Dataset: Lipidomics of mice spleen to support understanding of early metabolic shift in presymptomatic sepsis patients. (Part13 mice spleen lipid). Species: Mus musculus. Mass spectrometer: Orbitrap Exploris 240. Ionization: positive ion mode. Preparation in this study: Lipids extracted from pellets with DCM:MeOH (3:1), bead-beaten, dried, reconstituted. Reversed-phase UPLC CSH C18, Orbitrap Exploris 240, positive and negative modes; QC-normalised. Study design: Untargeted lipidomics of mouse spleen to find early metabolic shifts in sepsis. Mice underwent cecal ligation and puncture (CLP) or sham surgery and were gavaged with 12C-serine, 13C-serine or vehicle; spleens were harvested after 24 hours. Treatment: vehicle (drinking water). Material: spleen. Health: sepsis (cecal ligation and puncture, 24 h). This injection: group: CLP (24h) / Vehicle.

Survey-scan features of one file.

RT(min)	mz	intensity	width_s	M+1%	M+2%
6.57	748.219	2.8e5	6	-	-
6.57	400.985	2.7e5	5	-	-
6.57	418.995	2.6e5	5	-	-
6.58	671.174	1.8e6	7	37	-
6.58	203.086	8.2e5	7	-	-
6.58	359.028	2.8e5	9	-	-
6.59	791.121	4.4e5	6	-	-
6.60	792.576	7.9e5	8	50	-
6.60	775.548	5.6e5	5	-	-
6.60	376.396	5.5e5	3	-	-
6.61	885.610	3.0e5	6	-	-
6.62	912.197	3.4e6	22	86	82
6.62	798.527	2.7e6	6	50	14
6.62	742.563	2.4e6	5	49	-
6.62	370.355	1.5e6	10	-	-
6.62	738.507	8.4e5	6	44	-
6.62	569.541	4.0e5	5	-	-
6.62	722.512	3.7e5	5	-	-
6.62	741.560	3.7e5	10	-	-
6.62	780.512	3.6e5	5	44	-
6.63	794.570	2.7e6	9	53	17
6.63	836.544	1.0e6	6	49	15
6.63	914.611	3.7e5	5	-	-
6.63	897.585	2.8e5	5	-	-
6.64	730.538	2.3e6	8	48	18
6.64	812.545	9.5e5	6	48	69
6.64	786.529	5.1e5	8	-	-
6.64	660.493	2.8e5	8	-	-
6.65	810.528	3.9e5	8	-	-
6.65	331.248	3.4e5	10	-	-
6.65	752.521	3.3e5	7	-	-
6.65	842.590	3.0e5	7	-	-
6.66	706.539	1.1e6	6	49	-
6.66	825.546	4.2e5	6	39	-
6.66	746.513	3.9e5	6	64	-
6.66	422.762	3.9e5	4	-	-
6.66	214.918	3.7e5	10	-	-
6.66	769.554	3.3e5	11	-	-
6.66	776.521	3.0e5	6	-	-
6.66	338.342	2.7e5	9	-	-
6.67	858.601	1.2e6	7	54	22
6.67	718.537	7.1e5	7	52	25
6.67	659.491	5.2e5	6	83	-
6.67	986.216	4.9e5	8	-	-
6.67	627.535	4.0e5	6	37	-
6.67	778.535	3.0e5	6	-	-
6.68	762.507	3.1e6	6	42	-
6.68	371.264	2.8e6	3	42	-
6.68	987.218	5.3e5	6	97	50
6.68	371.241	4.7e5	17	-	-
6.68	770.530	4.3e5	6	41	-
6.70	716.559	1.3e6	8	41	-
6.70	780.554	1.1e6	8	47	-
6.70	824.543	8.3e5	7	-	-
6.70	714.506	5.9e5	8	39	-
6.70	909.549	4.2e5	4	53	-
6.70	690.543	4.1e5	10	-	-
6.70	391.778	3.1e5	5	-	-
6.70	972.166	2.7e5	6	-	-
6.71	904.591	2.3e6	6	52	21
6.71	722.548	1.7e6	3	89	-
6.71	1000.269	9.5e5	6	97	80
6.71	696.497	7.1e5	6	51	-
6.72	887.564	6.8e5	5	-	-
6.72	1067.340	3.0e5	3	-	-
6.73	787.527	8.1e5	8	59	-
6.73	855.514	2.8e5	7	63	-
6.74	1406.143	1.2e6	4	91	45
6.75	651.535	4.4e5	5	-	-
6.76	741.528	1.5e6	8	40	17
6.76	911.565	5.8e5	5	63	-
6.76	685.565	2.8e5	5	-	-
6.77	864.230	1.4e6	7	83	68
6.77	892.255	5.9e5	6	86	78
6.77	841.525	3.5e5	7	63	-
6.77	879.242	3.0e5	5	85	-
6.78	836.199	3.4e6	6	67	68
6.78	520.225	6.6e5	7	52	34
6.78	801.161	5.5e5	7	75	61
6.78	893.191	4.0e5	4	73	87
6.78	878.244	3.2e5	5	-	-
6.79	844.525	1.2e6	7	58	28
6.79	841.152	3.3e5	5	74	68
6.80	640.231	2.1e6	7	57	36
6.81	740.522	1.6e6	9	-	-
6.83	790.576	6.4e5	8	58	-
6.83	890.524	4.7e5	7	60	-
6.85	933.127	4.3e5	8	87	74
6.87	910.218	1.1e6	16	89	-
6.87	770.570	7.7e5	11	45	-
6.87	917.146	3.1e5	8	89	81
6.88	772.528	1.8e6	7	52	18
6.88	940.228	1.6e6	14	78	77
6.88	968.259	1.4e6	12	91	81
6.88	954.244	6.7e5	13	85	78
6.90	728.520	8.3e5	9	52	-
6.95	1164.137	4.2e5	7	108	-
6.96	760.200	1.1e6	7	71	57
6.97	680.480	3.2e5	7	48	-
6.98	812.544	8.1e5	9	48	-
6.98	990.214	3.1e5	13	43	-
6.99	986.216	1.1e6	13	86	86
6.99	760.628	2.8e5	8	43	-
7.00	1001.269	4.1e5	8	-	-
7.00	1000.269	4.1e5	9	-	-
7.00	1014.248	3.0e5	13	98	97
7.01	1042.278	5.0e5	11	97	83
7.01	790.538	3.7e5	7	46	-
7.02	737.641	3.5e5	8	-	-
7.04	854.570	5.7e5	10	52	16
7.05	874.491	6.8e5	9	50	18
7.05	736.512	5.0e5	7	-	-
7.05	880.508	2.8e5	9	47	-
7.06	858.525	1.1e6	8	55	16
7.06	896.474	2.9e5	9	56	-
7.07	686.219	2.2e6	9	64	54
7.08	729.590	8.5e5	9	44	14
7.08	747.188	3.3e5	11	-	-
7.09	860.608	7.7e5	9	23	-
7.13	599.571	5.7e5	7	-	-
7.13	548.466	4.6e5	7	33	-
7.14	526.483	8.5e5	7	-	-
7.16	571.540	2.8e5	5	-	-
7.17	800.322	3.2e6	7	-	-
7.17	786.311	2.0e6	7	69	-
7.17	802.323	1.4e6	7	54	23
7.17	765.192	1.0e6	7	55	50
7.17	746.189	8.8e5	9	-	-
7.17	785.285	7.9e5	7	-	-
7.17	789.309	4.7e5	7	-	-
7.17	651.145	3.0e5	5	56	-
7.17	790.300	2.6e5	6	-	-
7.18	668.178	2.0e6	6	-	-
7.18	669.176	1.6e6	7	46	16
7.18	355.070	8.0e5	7	30	-
7.18	359.029	5.6e5	7	35	-
7.18	758.276	4.3e5	6	69	57
7.18	527.486	3.3e5	9	-	-
7.19	667.177	2.8e6	7	-	-
7.19	745.191	1.0e6	7	-	-
7.19	429.089	8.3e5	7	32	22
7.19	771.274	6.3e5	7	-	-
7.19	299.062	5.5e5	11	-	-
7.20	801.324	2.1e6	6	-	-
7.20	790.248	1.8e6	7	68	58
7.20	788.308	1.2e6	7	-	-
7.20	864.232	5.3e5	7	82	72
7.20	816.264	5.1e5	7	-	-
7.20	941.231	2.7e5	4	-	-
7.21	760.200	3.4e6	7	73	56
7.21	817.265	4.7e5	5	-	-
7.21	892.261	3.0e5	6	-	-
7.21	684.204	2.8e5	8	-	-
7.21	519.138	2.6e5	8	55	-
7.22	836.199	1.2e6	10	82	69
7.22	968.263	5.0e5	8	77	65
7.22	893.259	2.9e5	3	75	-
7.23	940.231	3.7e5	5	-	-
7.23	427.252	2.8e5	7	-	-
7.24	912.203	6.0e5	6	87	108
7.24	766.574	5.7e5	12	61	-
7.24	910.218	5.5e5	7	85	-
7.24	931.531	4.6e5	6	58	-
7.24	993.498	4.4e5	5	-	-
7.24	818.276	3.9e5	9	132	-
7.24	884.615	3.8e5	4	-	-
7.25	909.546	3.1e6	8	56	16
7.25	925.514	1.5e6	7	55	19
7.25	738.507	7.6e5	8	47	-
7.25	839.198	4.0e5	9	-	-
7.25	454.462	3.2e5	6	-	-
7.26	796.584	3.4e5	3	-	-
7.28	932.622	1.1e6	8	-	-
7.28	742.577	7.2e5	12	-	-
7.28	854.045	6.5e5	6	-	-
7.29	960.651	4.7e5	6	-	-
7.30	733.601	5.2e5	7	-	-
7.30	512.415	2.8e5	16	-	-
7.31	841.623	6.5e5	10	70	-
7.31	880.587	5.9e5	5	-	-
7.31	1002.271	4.9e5	6	-	-
7.32	754.535	2.2e6	17	-	-
7.32	762.530	1.7e6	11	-	-
7.32	203.086	1.4e6	8	-	-
7.32	801.545	1.3e6	7	101	-
7.32	855.661	6.5e5	8	81	-
7.32	1192.327	6.4e5	7	125	-
7.32	863.291	6.4e5	8	-	-
7.32	802.474	4.1e5	7	-	-
7.32	630.193	3.1e5	46	-	-
7.33	930.609	1.9e6	10	49	-
7.33	793.558	8.2e5	7	138	-
7.33	864.288	5.7e5	7	-	-
7.33	1184.331	5.6e5	5	213	-
7.33	1000.267	5.3e5	9	-	-
7.34	783.449	9.5e5	8	-	-
7.34	840.625	7.9e5	11	-	-
7.34	596.221	4.4e5	10	-	-
7.34	805.507	4.3e5	7	-	-
7.34	836.034	3.7e5	6	-	-
7.35	866.525	1.3e6	9	53	-
7.35	410.762	1.1e6	7	42	-
7.35	786.504	1.1e6	7	41	-
7.35	763.528	9.1e5	10	-	-
7.35	862.290	8.9e5	7	-	-
7.35	1218.326	6.8e5	3	106	-
7.35	889.525	4.7e5	9	-	-
7.36	805.050	1.2e6	6	-	-
7.36	787.586	4.4e5	7	-	-
7.36	517.885	3.7e5	3	-	-
7.37	872.539	8.0e5	8	64	-
7.37	770.511	7.3e5	13	-	-
7.37	966.529	5.7e5	5	-	-
7.38	768.591	3.5e6	7	51	16
7.38	755.537	1.0e6	18	-	-
7.38	934.514	5.3e5	4	-	-
7.38	938.532	4.6e5	5	-	-
7.39	552.499	5.3e5	10	-	-
7.41	771.515	4.9e5	21	-	-
7.44	722.513	7.7e5	8	44	-
7.45	540.535	2.0e6	5	36	9
7.45	371.240	3.6e5	16	-	-
7.46	544.457	3.3e5	8	40	-
7.46	572.489	3.0e5	5	-	-
7.47	659.528	8.4e5	7	44	-
7.48	680.481	7.0e5	8	56	-
7.48	586.438	5.8e5	7	39	-
7.50	754.575	7.2e5	8	60	-
7.50	727.573	5.2e5	7	49	-
7.52	858.185	3.0e6	6	79	41
7.52	788.233	8.1e5	6	76	63
7.52	893.258	7.5e5	7	-	-
7.52	742.538	4.6e5	26	-	-
7.52	892.259	3.7e5	6	-	-
7.52	708.600	3.3e5	5	-	-
7.52	736.583	3.1e5	9	-	-
7.52	355.070	3.0e5	17	-	-
7.53	857.185	3.1e6	7	-	-
7.53	873.160	3.1e6	6	83	82
7.53	766.561	2.3e6	8	47	-
7.53	864.230	1.6e6	7	-	-
7.53	577.519	9.6e5	8	44	-
7.53	808.664	8.7e5	6	-	-
7.53	558.486	6.6e5	8	-	-
7.53	863.563	5.9e5	7	59	-
7.53	690.215	4.1e5	7	-	-
7.53	841.153	3.9e5	6	63	-
7.53	609.594	3.2e5	7	-	-
7.53	389.397	3.0e5	14	-	-
7.53	866.642	2.9e5	7	-	-
7.54	880.590	1.9e6	7	52	15
7.54	793.548	6.5e5	7	-	-
7.54	850.491	6.0e5	9	-	-
7.54	859.129	3.1e5	6	-	-
7.54	432.280	3.1e5	15	-	-
7.55	686.219	3.5e6	9	65	46
7.55	878.243	1.6e6	7	-	-
7.55	865.231	1.5e6	7	79	50
7.55	879.244	1.5e6	8	-	-
7.55	834.529	1.3e6	10	72	-
7.55	821.183	1.2e6	6	42	27
7.55	788.543	7.7e5	9	-	-
7.55	912.199	7.4e5	6	76	61
7.55	834.220	6.3e5	9	59	-
7.55	468.390	3.6e5	8	-	-
7.55	910.226	3.0e5	3	-	-
7.56	846.540	1.6e6	8	57	-
7.56	818.607	1.0e6	9	61	-
7.56	774.544	5.8e5	7	55	-
7.56	802.162	4.4e5	7	61	-
7.56	603.534	4.1e5	5	-	-
7.56	858.132	2.7e5	6	-	-
7.57	722.553	2.9e6	8	47	14
7.57	536.504	1.5e6	7	51	-
7.57	518.493	1.2e6	7	32	-
7.57	738.528	8.9e5	6	43	-
7.57	682.563	5.7e5	6	-	-
7.57	202.149	2.9e5	8	-	-
7.57	222.112	2.8e5	29	-	-
7.58	815.554	9.0e5	10	69	-
7.58	820.583	6.5e5	10	67	-
7.58	789.545	4.7e5	10	-	-
7.58	1061.238	3.1e5	7	-	-
7.58	714.250	3.1e5	5	-	-
7.58	704.519	3.0e5	6	-	-
7.58	796.575	3.0e5	8	-	-
7.58	572.436	2.7e5	7	-	-
7.59	1480.119	5.2e5	3	73	-
7.59	851.494	4.2e5	8	-	-
7.59	423.770	3.8e5	9	-	-
7.60	720.553	1.3e6	10	48	-
7.60	817.622	5.2e5	10	-	-
7.60	832.493	3.8e5	10	-	-
7.61	203.086	1.0e6	13	-	-
7.61	831.658	6.6e5	8	61	-
7.61	683.568	3.5e5	7	-	-
7.61	987.222	3.3e5	10	79	-
7.62	781.055	8.2e5	8	-	-
7.62	856.584	3.5e5	12	-	-
7.63	848.544	9.2e5	10	58	-
7.63	822.278	7.5e5	8	-	-
7.63	778.547	5.9e5	6	-	-
7.63	805.030	5.4e5	6	-	-
7.63	811.540	5.1e5	8	-	-
7.63	816.621	5.0e5	9	-	-
7.63	770.562	4.5e5	4	-	-
7.63	863.286	4.2e5	11	-	-
7.63	1148.337	3.8e5	5	175	-
7.63	712.204	3.5e5	6	-	-
7.64	1182.331	6.1e5	6	106	-
7.64	686.181	6.1e5	10	66	-
7.64	725.164	5.3e5	5	-	-
7.64	910.511	5.2e5	12	-	-
7.64	864.284	5.0e5	7	-	-
7.66	842.522	1.3e6	10	58	29
7.66	802.245	1.2e6	8	63	-
7.66	777.540	9.8e5	6	75	-
7.66	769.557	8.4e5	7	76	-
7.66	914.530	5.4e5	10	60	-
7.66	942.526	4.3e5	7	-	-
7.66	860.542	3.5e5	6	-	-
7.66	579.105	3.0e5	7	-	-
7.67	398.762	8.6e5	8	51	-
7.67	711.205	7.1e5	5	-	-
7.67	862.286	6.4e5	7	-	-
7.67	865.531	5.7e5	12	-	-
7.67	555.175	3.9e5	12	-	-
7.67	1191.322	3.3e5	4	-	-
7.67	389.397	3.1e5	23	-	-
7.67	823.274	2.7e5	6	-	-
7.68	797.161	3.2e6	8	72	65
7.68	758.222	9.2e5	8	55	-
7.68	552.499	8.7e5	18	-	-
7.68	780.587	6.5e5	8	-	-
7.68	726.162	5.1e5	6	72	-
7.68	917.544	4.4e5	7	-	-
7.68	713.199	2.7e5	5	-	-
7.69	781.187	3.1e6	7	68	63
7.69	790.248	6.4e5	8	74	59
7.69	832.295	6.3e5	8	80	72
7.69	750.542	3.6e5	3	-	-
7.69	512.416	3.2e5	12	-	-
7.70	747.258	4.1e5	7	-	-
7.70	667.177	3.9e5	5	-	-
7.71	690.507	6.3e5	8	-	-
7.72	574.481	4.6e5	12	43	-
7.73	553.501	4.0e5	16	-	-
7.73	625.588	3.6e5	15	49	-
7.80	724.528	3.9e5	9	44	-
7.81	687.219	1.1e6	12	70	-
7.82	717.590	9.1e5	9	38	-
7.82	714.251	6.0e5	7	55	49
7.82	978.833	4.1e5	6	-	-
7.82	721.163	3.8e5	7	69	61
7.82	796.583	3.3e5	16	-	-
7.82	597.557	3.2e5	13	-	-
7.82	878.284	2.7e5	8	65	-
7.82	727.245	2.6e5	6	-	-
7.83	743.283	6.3e5	7	-	-
7.83	446.121	3.0e5	10	-	-
7.84	742.282	8.0e5	8	-	-
7.84	896.275	5.0e5	9	-	-
7.84	955.756	4.9e5	7	77	28
7.84	950.802	4.0e5	7	62	-
7.84	730.574	2.8e5	10	-	-
7.85	880.261	2.2e6	9	88	70
7.85	940.228	6.6e5	9	94	84
7.85	594.158	5.8e5	6	-	-
7.85	915.194	4.1e5	9	-	-
7.85	933.776	3.3e5	6	49	-
7.86	857.185	4.4e5	8	76	65
7.87	852.229	3.3e6	8	82	74
7.87	593.158	8.4e5	7	-	-
7.87	816.549	7.5e5	7	61	25
7.87	810.525	5.5e5	9	53	-
7.87	968.257	5.1e5	6	84	66
7.87	595.158	3.8e5	7	45	-
7.87	872.555	3.2e5	7	38	75
7.87	897.275	2.9e5	9	54	-
7.88	820.585	1.7e6	7	54	17
7.88	908.293	1.5e6	8	77	69
7.88	912.198	1.2e6	6	72	65
7.88	856.584	1.0e6	7	50	21
7.88	894.277	7.8e5	8	80	-
7.88	371.240	4.1e5	12	-	-
7.88	873.161	4.0e5	8	79	88
7.88	813.610	3.9e5	7	45	-
7.88	816.594	3.8e5	10	67	-
7.88	1480.039	3.6e5	5	69	46
7.88	826.490	3.1e5	10	-	-
7.88	916.193	3.1e5	7	-	-
7.88	954.243	3.0e5	7	76	70
7.88	824.473	2.9e5	8	58	-
7.88	818.194	2.7e5	7	71	-
7.89	762.504	1.5e6	9	53	14
7.89	822.541	1.4e6	7	50	21
7.89	778.474	4.2e5	9	48	-
7.89	868.539	4.0e5	10	64	-
7.91	640.587	4.9e5	8	-	-
7.91	843.637	2.7e5	7	42	-
